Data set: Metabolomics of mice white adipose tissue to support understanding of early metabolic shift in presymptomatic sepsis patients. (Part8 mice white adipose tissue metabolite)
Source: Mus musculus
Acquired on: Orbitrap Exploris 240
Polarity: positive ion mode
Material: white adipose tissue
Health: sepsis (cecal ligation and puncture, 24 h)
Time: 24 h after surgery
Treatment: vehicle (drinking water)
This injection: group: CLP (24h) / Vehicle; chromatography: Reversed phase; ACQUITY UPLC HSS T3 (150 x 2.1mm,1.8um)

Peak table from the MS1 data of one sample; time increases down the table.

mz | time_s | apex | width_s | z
768.423 | 423 | 2.7e5 | 3 | -
709.121 | 423 | 1.3e6 | 3 | -
633.362 | 423 | 8.7e5 | 3 | -
708.620 | 423 | 7.4e5 | 3 | -
203.121 | 423 | 5.2e5 | 4 | -
141.091 | 423 | 3.0e5 | 5 | -
95.085 | 423 | 2.3e5 | 16 | -
158.118 | 423 | 2.3e5 | 3 | -
387.261 | 424 | 1.1e6 | 3 | -
709.373 | 424 | 7.4e5 | 6 | -
467.302 | 424 | 7.3e5 | 3 | -
944.824 | 424 | 7.3e5 | 3 | -
400.221 | 424 | 7.1e5 | 3 | -
945.158 | 424 | 6.0e5 | 3 | -
581.321 | 424 | 5.4e5 | 3 | 3
394.197 | 424 | 2.2e5 | 3 | -
777.861 | 424 | 1.9e5 | 6 | -
325.222 | 425 | 6.8e5 | 5 | -
350.207 | 425 | 2.6e5 | 3 | -
366.203 | 425 | 2.2e5 | 3 | -
739.969 | 425 | 1.9e5 | 3 | -
769.152 | 426 | 1.1e6 | 3 | 1
806.480 | 426 | 1.0e6 | 3 | 3
769.242 | 426 | 1.0e6 | 3 | 1
769.334 | 426 | 9.8e5 | 3 | -
471.305 | 426 | 8.9e5 | 3 | -
845.867 | 426 | 8.3e5 | 3 | -
846.066 | 426 | 7.6e5 | 4 | 1
489.315 | 426 | 6.9e5 | 3 | -
769.426 | 426 | 6.8e5 | 3 | -
705.057 | 426 | 6.2e5 | 3 | 3
540.304 | 426 | 6.1e5 | 3 | -
819.248 | 426 | 6.1e5 | 3 | -
706.141 | 426 | 6.1e5 | 3 | 3
770.882 | 426 | 4.9e5 | 3 | -
706.643 | 426 | 4.9e5 | 3 | -
744.771 | 426 | 4.6e5 | 4 | -
909.942 | 426 | 4.3e5 | 3 | -
818.847 | 426 | 4.2e5 | 3 | 2
939.849 | 426 | 3.9e5 | 4 | -
520.351 | 426 | 3.7e5 | 3 | -
580.332 | 426 | 3.6e5 | 3 | 2
777.721 | 426 | 3.5e5 | 3 | -
707.973 | 426 | 3.4e5 | 3 | -
939.738 | 426 | 3.2e5 | 4 | -
846.367 | 426 | 3.1e5 | 3 | -
776.147 | 426 | 2.9e5 | 3 | -
819.451 | 426 | 2.7e5 | 3 | -
417.250 | 426 | 2.7e5 | 3 | -
768.177 | 426 | 2.3e5 | 7 | -
846.468 | 426 | 2.2e5 | 4 | -
791.428 | 426 | 2.1e5 | 3 | -
616.723 | 426 | 2.0e5 | 3 | -
770.517 | 426 | 1.6e6 | 3 | -
770.427 | 426 | 1.4e6 | 4 | -
605.864 | 426 | 1.2e6 | 3 | -
770.609 | 426 | 1.2e6 | 4 | -
706.308 | 426 | 1.1e6 | 3 | -
770.335 | 426 | 1.1e6 | 4 | -
706.392 | 426 | 1.0e6 | 3 | -
845.967 | 426 | 9.1e5 | 3 | -
769.061 | 426 | 9.1e5 | 4 | -
770.699 | 426 | 8.6e5 | 5 | -
818.947 | 426 | 8.3e5 | 3 | -
846.167 | 426 | 8.2e5 | 3 | -
847.368 | 426 | 8.1e5 | 3 | -
706.225 | 426 | 8.1e5 | 3 | 3
819.048 | 426 | 7.1e5 | 4 | -
819.148 | 426 | 6.5e5 | 5 | -
281.184 | 426 | 6.4e5 | 4 | -
847.567 | 426 | 6.4e5 | 5 | -
705.139 | 426 | 5.9e5 | 3 | -
770.791 | 426 | 5.8e5 | 3 | -
847.267 | 426 | 5.5e5 | 4 | 2
705.307 | 426 | 5.4e5 | 3 | -
845.766 | 426 | 5.2e5 | 4 | 2
768.970 | 426 | 4.9e5 | 3 | -
769.518 | 426 | 4.7e5 | 3 | -
449.276 | 426 | 4.7e5 | 5 | -
744.590 | 426 | 4.4e5 | 3 | -
909.829 | 426 | 4.3e5 | 3 | -
744.681 | 426 | 4.3e5 | 3 | -
86.096 | 426 | 3.9e5 | 4 | -
847.669 | 426 | 3.7e5 | 5 | -
775.422 | 426 | 3.7e5 | 5 | -
708.056 | 426 | 3.5e5 | 3 | -
380.218 | 426 | 3.5e5 | 3 | -
910.053 | 426 | 3.5e5 | 3 | -
770.970 | 426 | 3.4e5 | 5 | -
380.253 | 426 | 3.4e5 | 7 | -
744.862 | 426 | 3.3e5 | 4 | -
772.514 | 426 | 3.1e5 | 5 | -
772.429 | 426 | 3.1e5 | 8 | -
667.030 | 426 | 3.0e5 | 4 | -
910.162 | 426 | 2.8e5 | 3 | -
768.266 | 426 | 2.8e5 | 3 | -
704.973 | 426 | 2.6e5 | 5 | -
710.053 | 426 | 2.6e5 | 4 | -
771.059 | 426 | 2.4e5 | 3 | -
941.407 | 426 | 2.4e5 | 4 | -
